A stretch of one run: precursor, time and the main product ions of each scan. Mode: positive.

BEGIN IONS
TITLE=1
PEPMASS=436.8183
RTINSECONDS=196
428.2616 999
133.0859 828
221.1401 775
428.7635 593
232.1310 399
177.1129 332
429.2655 332
254.1404 309
199.1295 283
243.1507 261
166.0897 201
435.2368 186
155.1003 179
429.7659 168
384.2401 153
252.1663 149
274.1787 145
355.2123 145
265.1606 142
395.2272 138
406.7553 138
406.2599 134
353.2208 123
417.2736 123
423.2323 123
223.1523 116
309.6927 116
428.8174 116
353.7226 112
309.1869 104
324.1510 101
END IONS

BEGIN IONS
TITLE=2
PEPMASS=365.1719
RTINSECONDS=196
195.1036 999
327.2352 918
363.2181 613
252.2007 516
347.1670 483
293.6854 467
363.1798 451
298.1074 435
204.0932 419
181.1190 403
196.1036 403
277.1046 387
121.0979 371
151.1033 371
157.1272 371
167.0690 371
174.0506 371
205.0828 371
215.1778 371
251.2045 371
293.1303 371
169.0724 355
191.0472 355
198.0798 355
205.0487 355
219.0859 355
234.1930 355
301.2187 355
137.1299 338
163.0816 338
163.1197 338
165.0552 338
184.1120 338
209.0854 338
301.1842 338
308.2188 338
END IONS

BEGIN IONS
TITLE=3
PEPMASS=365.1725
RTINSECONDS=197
251.1275 999
349.1783 741
363.2156 628
243.0982 439
309.1662 430
347.1768 413
308.2186 405
95.0860 388
363.1768 353
252.1322 345
195.1007 319
193.1235 293
313.1914 284
326.2303 284
251.2001 258
347.1460 258
105.0336 241
117.0045 233
126.1085 233
257.1629 233
342.1926 233
253.1171 224
318.2218 224
344.1837 224
115.0599 215
123.0793 215
175.1118 215
215.1835 215
264.1151 215
324.1938 215
124.0805 207
151.1053 207
161.0667 207
183.1006 207
199.1472 207
315.1543 207
END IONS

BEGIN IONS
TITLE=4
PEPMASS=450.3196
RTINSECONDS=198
177.1120 999
221.1375 851
133.0860 811
265.1641 493
239.1420 363
199.1250 296
155.0977 291
243.1485 269
309.1854 264
287.1758 260
222.1414 242
244.1482 179
251.1669 170
134.0876 166
266.1619 166
441.2682 166
439.2444 148
283.1707 143
353.2107 134
364.1520 134
146.0952 130
125.0591 125
189.0872 125
282.7797 125
102.0688 121
168.1102 121
226.1186 121
350.0858 121
200.1275 116
212.1320 116
251.1281 116
295.6954 116
117.0883 112
153.0542 112
428.2658 112
END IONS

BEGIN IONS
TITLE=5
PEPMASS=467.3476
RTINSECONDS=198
461.2655 999
458.7859 957
459.2876 467
465.2484 365
461.7649 350
133.0852 269
450.2751 269
459.7910 182
465.2061 141
417.2407 129
465.2924 129
451.2637 111
241.1009 99
251.1567 96
267.1556 96
389.2092 93
460.2823 93
227.1273 90
174.0715 87
231.1601 87
425.2877 87
216.8783 84
221.1415 84
376.1124 84
177.1140 81
189.0462 81
199.1246 81
406.2555 81
462.4365 81
125.0968 78
184.1685 78
306.1695 78
367.2087 78
397.2415 78
433.1921 78
346.6607 75
END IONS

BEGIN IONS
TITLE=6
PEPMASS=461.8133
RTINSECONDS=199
459.2830 999
458.7896 879
450.7713 849
133.0856 819
177.1129 769
233.0775 559
320.1773 539
451.2662 520
221.1369 500
251.1611 469
232.1271 440
459.7914 440
243.1148 430
210.1140 390
230.1063 310
329.6866 280
134.0883 270
144.0766 270
274.1866 270
366.2074 270
234.0836 260
276.1489 260
380.1059 260
450.2782 260
199.1218 250
251.1313 250
299.0760 250
418.8871 250
182.0753 240
298.1656 240
188.1015 230
396.1803 230
409.1821 230
460.2240 230
END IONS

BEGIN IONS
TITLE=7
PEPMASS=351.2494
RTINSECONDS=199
293.1343 999
349.2016 845
333.2075 589
349.1669 589
210.0841 435
235.0975 410
207.0463 397
149.9440 384
331.1976 384
111.0795 359
121.9087 359
229.0958 359
258.0821 359
277.2076 346
238.1650 333
251.1220 333
169.0406 320
203.1088 320
345.1265 320
151.0974 307
135.0726 295
159.1144 295
188.1071 295
197.0792 295
219.1036 295
245.0940 295
247.2367 295
334.1832 295
124.0806 282
141.0691 282
280.3113 282
315.1897 282
111.0395 269
181.0835 269
249.1097 269
290.1966 269
END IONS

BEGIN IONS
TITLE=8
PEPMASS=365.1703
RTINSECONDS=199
251.1270 999
243.1008 398
309.1674 398
363.1911 318
195.0998 301
252.1344 274
219.0977 247
225.0796 230
99.0445 221
143.0906 221
158.0931 212
183.1421 212
310.2150 212
331.2410 212
163.0765 203
209.1199 203
221.0443 203
334.1457 203
161.0239 195
187.1349 195
193.1179 195
292.1745 195
326.2304 195
326.7297 195
328.2264 195
160.0616 186
274.1903 186
350.2498 186
136.0494 177
176.0049 177
246.0253 177
133.0950 168
195.1192 168
263.0952 168
282.0816 168
291.1830 168
END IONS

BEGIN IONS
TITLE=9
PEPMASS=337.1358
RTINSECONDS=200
335.1824 999
303.1472 260
307.9290 252
307.2840 218
137.0973 201
146.1053 201
165.0825 201
92.0552 193
121.0957 193
135.0818 193
207.1264 193
301.1424 185
177.0933 176
223.1331 176
231.0696 176
181.0572 168
244.0242 168
311.0630 168
316.0445 168
320.0618 168
109.1038 159
123.0838 159
182.0808 159
221.1537 159
224.0309 159
276.0767 159
278.2546 159
313.2232 159
END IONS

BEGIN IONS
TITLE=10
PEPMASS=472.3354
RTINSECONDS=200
177.1130 999
243.1529 838
133.0850 757
221.1382 497
265.1640 387
199.1233 336
428.2604 264
124.0795 242
249.1498 238
155.0995 221
261.1115 221
102.0669 208
287.1758 200
309.1817 162
415.2503 162
371.2259 157
178.1138 153
244.1558 140
266.1776 128
327.2009 123
458.7855 123
450.7975 119
164.1039 115
437.9022 115
451.0846 115
452.7541 115
196.1427 111
451.7816 111
461.7883 111
470.0925 111
333.1400 106
362.7160 106
396.1571 106
417.2697 106
427.1107 106
451.2873 106
END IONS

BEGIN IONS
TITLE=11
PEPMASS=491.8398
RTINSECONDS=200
483.2800 999
489.3110 879
133.0845 671
483.7794 493
480.8038 439
484.2775 426
489.8137 422
481.3048 402
481.8055 382
472.2868 285
254.1445 225
482.2976 221
177.1130 174
276.1628 144
472.7823 131
221.1393 124
267.1581 124
490.3096 124
477.2392 121
265.1387 114
265.1655 104
334.1605 104
463.2498 104
188.1033 101
437.2866 101
275.1131 97
450.2852 97
132.1038 94
192.0819 94
351.1734 94
375.2382 91
END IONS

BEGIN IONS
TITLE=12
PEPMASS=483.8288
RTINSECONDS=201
481.3036 999
480.8033 730
133.0847 676
472.2836 652
472.7869 610
481.8022 568
177.1108 521
221.1396 371
166.0923 329
199.1205 293
254.1422 275
353.2121 275
232.1287 251
250.1465 251
276.1542 239
438.2990 239
252.1810 215
481.2320 215
208.1465 197
147.1165 191
394.7101 191
467.2603 191
348.1398 185
436.2769 185
124.0784 179
301.1267 179
436.7730 179
333.8516 167
401.1111 167
140.0886 162
167.0613 162
188.1054 162
321.0765 162
373.2074 162
464.6553 162
295.6811 156
END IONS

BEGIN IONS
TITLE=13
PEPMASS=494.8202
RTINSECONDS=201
491.7909 999
492.2956 762
483.7821 632
483.2767 626
492.7876 497
493.2475 310
133.0869 277
267.1547 260
493.2836 260
177.1109 248
337.1108 231
215.0263 215
244.0957 203
363.1411 203
484.2753 198
181.0495 181
249.1450 175
477.2710 175
301.0981 169
156.0823 158
362.4396 158
188.1004 152
266.1646 152
305.1237 152
399.2072 152
248.0848 147
285.1096 147
459.7953 147
144.1247 141
320.6866 141
322.1104 141
348.0471 141
365.1662 141
120.0566 135
359.0712 135
398.6818 135
END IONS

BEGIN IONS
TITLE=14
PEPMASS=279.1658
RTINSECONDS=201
211.0742 999
237.0936 595
225.0920 506
232.1684 472
226.0943 219
115.0562 200
149.0231 176
123.0464 160
131.0487 136
141.0716 133
105.0316 130
166.0750 126
128.0597 123
191.0849 123
212.0804 123
144.0961 120
149.0884 120
153.0716 117
208.0821 117
223.0785 117
199.0730 114
207.0473 111
238.0944 111
261.1301 99
197.0667 92
233.0943 89
107.0495 86
118.0738 86
169.0873 86
103.0561 83
173.0502 83
175.1173 80
194.0905 80
197.0292 80
206.0750 80
229.0764 80
END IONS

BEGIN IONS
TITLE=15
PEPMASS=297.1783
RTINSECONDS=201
279.1375 999
211.0752 639
212.0780 230
237.0907 225
107.0497 175
131.0477 172
116.0603 152
115.0544 142
161.0961 140
105.0324 138
238.0944 131
257.2452 129
295.1546 119
199.0764 113
103.0517 108
241.0847 108
225.0910 106
128.0607 101
226.0948 101
255.0993 101
257.1231 101
118.0414 94
132.0551 92
162.1006 92
133.0683 90
213.0891 85
259.1662 85
280.1430 85
123.0457 83
275.2583 83
117.0713 78
123.0839 71
154.0769 71
160.9938 69
155.0631 64
253.1226 64
END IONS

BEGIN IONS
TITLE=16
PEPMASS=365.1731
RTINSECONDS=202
363.1745 999
243.0960 940
309.1642 881
249.1507 544
251.1263 529
101.0611 470
168.0754 470
143.0955 441
244.1020 426
322.1120 426
220.1733 397
272.1467 397
263.0696 382
265.1374 382
297.0547 382
303.1370 382
105.0282 368
117.0175 368
223.0917 368
231.0668 368
340.1576 368
134.1039 353
140.0722 353
194.0904 353
247.0785 353
264.1348 353
301.1706 353
167.1036 338
181.0498 338
291.1562 338
136.0773 323
187.0480 323
195.0805 323
293.1407 323
293.3144 323
327.2117 323
END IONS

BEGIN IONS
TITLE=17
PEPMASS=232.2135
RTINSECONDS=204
171.1379 999
105.0325 361
215.0701 280
106.0863 145
230.0465 135
209.0678 132
172.1466 119
212.0384 113
199.0991 110
217.1076 110
149.0593 101
197.0165 101
199.1391 91
173.0487 88
120.0915 85
220.0996 85
208.1093 82
214.9943 82
135.1124 79
221.0906 79
229.0735 79
117.0916 75
149.1322 75
214.1614 75
214.1829 75
132.0992 72
155.0582 72
169.0615 72
215.0206 72
109.0250 69
109.1039 69
115.0516 69
116.0689 69
196.1316 69
211.0772 69
88.0762 66
END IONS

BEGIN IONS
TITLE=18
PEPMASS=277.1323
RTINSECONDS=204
259.0926 999
117.0735 841
275.1330 815
121.0302 736
195.1722 657
197.0376 631
216.0977 631
203.1005 605
134.0971 579
149.0205 579
225.1037 579
91.0546 552
159.0798 552
179.0009 552
181.0229 552
228.0725 552
239.0590 552
262.1450 552
105.0328 526
207.1381 526
216.1445 526
188.0201 500
192.0655 500
209.1604 500
240.8699 500
END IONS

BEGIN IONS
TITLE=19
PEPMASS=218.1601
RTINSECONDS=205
201.1122 999
111.0427 466
129.0532 326
202.1163 233
183.0995 159
177.0936 127
155.1029 109
101.0592 103
133.0516 103
199.0887 93
173.0477 82
141.8237 77
187.0672 66
127.0505 61
185.0130 61
131.0366 58
156.1496 58
184.0961 58
113.9793 56
165.0896 56
175.0753 56
215.0207 56
150.9710 53
159.1175 53
161.1428 53
176.0738 53
115.0580 50
173.0818 50
193.0769 50
147.0648 48
END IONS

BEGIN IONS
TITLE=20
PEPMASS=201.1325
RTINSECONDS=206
111.0443 999
129.0547 836
101.0601 652
155.1052 109
130.0567 91
102.0655 89
183.1023 74
112.0479 68
123.0414 63
109.0997 56
139.1155 56
155.9757 44
160.0820 44
175.0674 44
138.9732 43
141.0883 43
160.9586 43
179.0675 43
145.1051 41
148.0465 41
185.1226 41
197.0572 41
199.0438 41
137.0938 39
139.0722 39
199.0662 39
125.0971 38
159.0799 38
143.1027 36
152.9119 36
158.0009 36
166.9998 36
179.0276 36
100.0742 34
121.1034 34
159.0598 34
END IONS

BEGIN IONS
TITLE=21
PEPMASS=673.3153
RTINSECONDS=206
181.0494 999
343.1012 292
313.0928 191
182.0515 133
151.0387 127
331.1546 127
199.0618 113
153.0540 76
504.7104 60
325.0977 57
139.0740 53
343.1533 48
365.1409 47
97.0661 45
327.1493 43
314.0908 42
344.1038 39
315.1200 38
523.1977 37
312.1830 36
313.1427 35
439.1703 35
123.0415 33
127.0729 33
503.3366 33
169.0524 32
209.1518 32
332.1649 32
633.2073 32
138.0653 31
268.0983 31
518.1674 31
138.0352 30
335.1683 30
358.8870 30
133.0887 29
END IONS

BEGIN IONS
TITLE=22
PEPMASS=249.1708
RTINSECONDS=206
149.1322 999
205.1116 930
247.1000 930
229.9923 896
149.0885 862
159.0247 827
222.1130 827
169.1262 792
226.1281 792
231.0881 792
186.0706 758
111.0438 723
159.0799 723
165.0835 723
195.0556 723
229.0796 723
201.0487 689
119.8868 655
149.0278 655
162.1412 655
210.1161 655
227.0379 655
231.1354 586
233.1496 586
END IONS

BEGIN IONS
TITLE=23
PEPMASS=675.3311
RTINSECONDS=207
151.0392 999
313.0916 521
365.1362 212
169.0498 143
152.0422 134
181.0494 116
314.0930 110
337.1034 108
137.0595 81
295.0824 80
327.1594 75
163.0763 56
366.1381 42
182.0490 38
335.1794 35
149.0596 34
343.1481 30
328.1602 29
315.1003 27
331.1526 26
133.0654 25
219.1018 24
471.1880 24
345.1697 24
138.0615 22
123.0457 22
343.0969 22
189.1112 21
346.1678 21
203.1042 21
370.1773 21
141.0546 20
277.0682 20
296.0886 19
649.3381 19
573.2420 19
END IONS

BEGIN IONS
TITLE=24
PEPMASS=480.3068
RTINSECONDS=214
283.1701 999
107.0488 317
284.1728 280
441.1524 214
251.0937 86
189.1286 74
108.0537 62
97.0287 51
180.0875 50
235.0988 49
145.0528 43
369.1279 42
442.1545 42
108.0286 38
133.0630 38
127.0391 35
208.0833 35
222.0860 35
296.1574 35
340.1509 35
181.0334 34
187.0751 34
196.1732 34
205.1056 34
299.1588 34
350.1420 34
165.0629 32
183.0587 32
191.1324 32
205.0629 32
220.1053 32
265.0978 32
301.2187 32
320.1365 32
356.0972 32
151.0514 31
END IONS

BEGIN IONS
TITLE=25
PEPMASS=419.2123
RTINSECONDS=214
205.0856 999
217.0851 474
235.0950 360
383.1485 316
145.0652 272
173.0594 271
265.1073 249
330.1087 245
167.0698 211
190.0642 207
401.1598 190
331.1177 136
351.1249 120
384.1543 110
206.0902 109
117.0686 97
115.0539 96
223.0953 86
247.0963 85
203.0722 85
156.0577 82
371.1498 77
208.0514 75
218.0880 75
187.0750 63
266.1103 61
144.0564 58
352.1304 58
191.0669 57
155.0599 56
402.1626 56
128.0607 55
236.0989 54
107.0495 53
315.0865 44
159.0817 43
END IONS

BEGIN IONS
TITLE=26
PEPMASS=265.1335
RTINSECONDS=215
205.0844 999
173.0604 498
217.0863 285
190.0625 275
115.0540 114
203.0720 114
117.0696 104
247.1040 100
235.0923 98
206.0902 92
191.0679 90
145.0641 85
263.1232 81
263.0994 77
218.0890 71
223.0982 71
194.0929 65
184.0553 57
202.1012 55
233.1067 55
255.1804 55
147.0428 53
167.0649 53
227.0585 51
237.1259 51
131.0836 49
159.0820 49
175.0433 49
127.0533 47
175.0709 47
176.0775 47
219.0446 47
94.0709 45
105.0347 45
117.0454 45
123.1146 45
END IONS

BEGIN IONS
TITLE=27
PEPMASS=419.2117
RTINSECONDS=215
205.0855 999
235.0956 535
265.1063 491
217.0843 423
190.0612 396
401.1615 359
383.1442 349
167.0718 298
330.1058 288
117.0695 284
206.0882 244
173.0589 230
219.0982 169
236.0968 166
402.1562 156
115.0542 152
156.0583 152
145.0620 149
155.0603 149
207.0672 149
218.0884 149
203.0710 146
221.0611 142
339.1178 142
208.0517 132
293.0757 129
247.0945 125
159.0799 119
371.1473 119
384.1542 119
146.0697 112
168.0717 102
177.1171 95
228.0452 95
120.0826 91
174.0730 91
END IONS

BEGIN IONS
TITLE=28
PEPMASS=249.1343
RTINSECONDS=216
195.0498 999
227.1125 899
159.0997 866
205.0173 799
231.1411 799
218.0748 766
107.0472 733
238.0668 733
132.0831 700
153.0937 700
166.0298 700
212.2075 700
223.0054 700
231.1966 700
107.0843 666
117.0153 666
188.1453 666
205.1255 666
205.1625 666
231.1210 666
247.1318 666
173.0985 633
211.0102 633
END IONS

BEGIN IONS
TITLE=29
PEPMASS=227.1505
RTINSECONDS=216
163.1110 999
181.1224 270
209.1151 219
135.1166 217
145.0996 215
149.0603 158
210.1194 115
164.1122 85
107.0472 83
163.9413 79
119.0865 77
209.1575 72
159.8856 64
214.1001 64
160.0672 62
177.0563 62
196.1064 60
222.0623 60
121.0629 57
133.0698 55
106.0314 53
116.0623 53
136.1203 53
109.1006 51
95.0856 49
128.0630 49
153.1207 49
202.0363 49
93.0728 47
103.0601 47
191.0636 47
141.0880 45
165.1293 45
182.1211 45
191.1428 45
109.0664 43
END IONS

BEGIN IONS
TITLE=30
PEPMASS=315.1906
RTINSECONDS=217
149.0606 999
107.0492 539
133.0659 299
105.0345 231
105.0687 82
238.0975 76
150.0659 71
121.0658 56
113.0598 55
197.1044 51
135.0809 49
109.0290 47
117.0669 47
161.1299 47
215.0437 47
228.1624 47
159.0746 45
296.1823 45
106.0376 44
162.1384 44
207.0149 44
306.1593 44
104.8820 42
255.1139 42
131.0432 40
136.0906 40
177.0934 40
227.1395 40
230.8974 40
139.0808 38
233.0746 38
108.0512 36
124.1204 36
127.0772 36
171.1409 36
211.0694 36
END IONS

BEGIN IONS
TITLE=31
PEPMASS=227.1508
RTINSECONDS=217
163.1118 999
209.1173 716
181.1203 677
149.0585 521
135.1169 364
127.0737 309
150.0629 267
105.0310 258
145.1028 224
93.0690 178
210.1177 178
117.0712 174
121.0629 157
95.0854 152
103.0555 152
149.1311 152
164.1135 152
97.0287 148
121.1047 144
151.1137 144
145.9251 140
113.0577 123
213.0918 110
153.1330 106
156.0574 106
191.2066 106
99.0465 102
134.1015 102
214.1035 102
99.0801 97
105.0669 97
109.0997 97
119.0878 97
131.9758 97
147.1164 97
151.0660 97
END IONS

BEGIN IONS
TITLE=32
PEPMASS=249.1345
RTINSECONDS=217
175.0304 999
209.0624 966
151.1100 932
172.0577 932
203.0635 932
187.0914 866
229.0876 866
233.1657 866
161.0898 833
188.1181 833
107.0925 799
123.0794 799
167.1024 799
179.0965 799
204.0818 799
205.1084 799
231.0485 799
108.0534 766
109.0664 766
119.0891 766
123.1147 766
127.0772 766
176.0817 766
187.1458 766
189.0956 766
219.1448 766
149.0980 732
187.0347 732
204.0052 732
204.0591 732
231.1361 732
175.0751 699
217.1158 699
95.0531 666
96.9935 666
161.1324 666
END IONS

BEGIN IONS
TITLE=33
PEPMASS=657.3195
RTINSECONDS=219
181.0496 999
343.1023 267
182.0524 196
199.0611 106
107.0506 75
283.0816 69
133.0647 66
322.1503 55
153.0582 51
121.0629 49
344.1066 47
140.0485 40
487.2736 38
173.0580 37
580.3368 37
179.0992 35
435.2710 35
127.0368 34
183.0541 34
297.1601 33
321.1500 32
339.1590 31
207.1006 30
149.0584 29
343.1754 29
467.7631 28
154.0669 27
387.1523 27
608.3652 27
654.3592 27
243.1637 26
407.0337 26
506.3011 26
201.1189 25
365.1394 25
137.0554 24
END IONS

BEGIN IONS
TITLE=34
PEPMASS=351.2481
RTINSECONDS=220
349.1948 999
349.1594 432
151.0978 419
333.2124 405
199.1417 351
335.1842 351
113.0598 324
155.1027 324
228.1174 324
239.7909 324
317.2155 324
193.1552 310
167.1049 297
177.1277 297
305.2382 297
169.1001 283
230.0493 283
315.1686 283
253.1805 270
315.1954 270
333.1834 270
112.0011 256
193.0806 256
249.1568 256
250.1904 256
325.0644 256
327.1031 176
END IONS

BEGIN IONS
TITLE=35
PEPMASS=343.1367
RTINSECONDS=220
163.0753 999
105.0340 288
164.0782 164
137.0601 63
309.1739 63
161.0592 46
244.0801 44
273.1891 44
123.0816 43
311.1835 43
184.9979 41
321.0692 41
95.0860 39
207.1368 39
209.1578 39
259.1340 39
261.8647 39
138.0231 37
167.1101 37
185.1791 37
197.1016 37
212.8829 37
133.1019 36
203.1371 36
225.1125 36
291.1085 36
106.0351 34
109.0623 34
181.0495 34
182.0460 34
199.0509 34
214.0826 34
225.1751 34
249.1537 34
258.1013 34
275.1883 34
END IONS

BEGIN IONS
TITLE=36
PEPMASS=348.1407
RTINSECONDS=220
185.1156 999
293.2061 999
311.2188 916
312.2300 832
175.0751 694
282.0450 694
337.2238 694
131.0706 666
231.1452 666
249.1460 666
268.0719 666
274.9745 666
310.2290 666
313.1353 666
105.0103 638
221.0768 638
235.0000 638
105.0307 610
123.0816 610
127.1130 610
190.1359 610
254.1748 610
271.1700 610
147.9979 583
182.0594 583
195.1237 583
216.1033 583
227.1215 583
309.0975 583
327.0893 583
330.1989 583
189.1191 555
191.1008 555
211.1431 555
251.1693 555
121.1023 527
END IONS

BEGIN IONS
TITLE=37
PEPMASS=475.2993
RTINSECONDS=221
155.1027 999
261.1189 999
118.0586 966
308.3584 932
437.2324 932
266.0867 899
472.2631 899
385.1426 866
434.1780 866
440.2433 866
142.0793 832
151.0905 832
251.0811 832
293.1862 832
412.0349 832
444.1817 832
473.2612 832
304.1330 799
166.0913 766
394.6902 766
443.2059 766
216.1297 732
284.1558 732
303.1542 732
355.6509 732
367.2396 732
446.7204 732
107.0864 699
121.1001 699
221.0414 699
233.0686 699
257.0515 699
261.1542 699
265.0952 699
287.0959 699
289.1782 699
END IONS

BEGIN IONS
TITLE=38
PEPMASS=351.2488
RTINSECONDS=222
349.1984 999
349.1609 317
191.1104 269
272.0907 230
284.1457 230
287.1700 214
266.1418 198
135.0783 182
281.1642 182
149.1247 174
249.1191 174
235.1432 166
263.0905 166
279.1575 166
286.1668 166
291.0813 166
295.1250 166
318.1794 166
333.2276 166
348.2917 166
109.0602 159
121.0694 159
143.0859 159
167.0695 159
223.1539 159
234.1139 159
251.1725 159
291.1677 159
333.2959 159
119.0804 151
152.0549 151
179.1072 151
187.1485 151
241.0363 151
315.1615 151
331.2048 151
END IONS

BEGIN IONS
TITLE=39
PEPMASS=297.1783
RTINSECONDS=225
279.1379 999
237.0912 680
223.0759 343
280.1401 300
261.1266 288
199.0742 221
99.0813 209
181.0662 195
218.0719 185
211.0746 179
194.0746 164
251.1055 160
277.1848 146
189.0668 128
225.0924 118
115.0545 114
205.0669 114
212.0775 114
238.0993 114
152.0623 110
197.0602 108
232.0845 101
257.2472 101
231.0781 99
166.0735 93
213.0893 93
263.1637 93
295.1472 93
219.0789 89
200.0622 83
111.0773 81
202.0762 81
215.0897 81
128.0604 79
143.0867 79
153.0704 79
END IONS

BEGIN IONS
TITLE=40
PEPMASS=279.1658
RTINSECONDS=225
237.0910 999
225.0893 762
223.0756 563
155.1067 526
261.1287 526
202.0769 511
189.0698 466
218.0727 422
205.0639 407
167.0871 400
251.1096 378
238.0977 370
211.0775 363
203.0894 340
199.0763 311
206.0694 304
217.0955 304
212.0807 296
233.1310 296
149.0229 289
233.1007 281
181.0596 266
190.0788 266
207.0790 266
194.0783 252
235.0780 244
157.0402 237
197.0589 237
200.0688 237
231.0820 229
165.0703 215
183.0804 207
195.0889 207
243.1346 207
177.0950 192
182.0703 192
END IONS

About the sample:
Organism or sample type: Homo sapiens
Acquired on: maXis
Study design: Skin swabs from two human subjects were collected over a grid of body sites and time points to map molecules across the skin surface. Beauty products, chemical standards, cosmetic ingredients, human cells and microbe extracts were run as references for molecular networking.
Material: skin swab
Title: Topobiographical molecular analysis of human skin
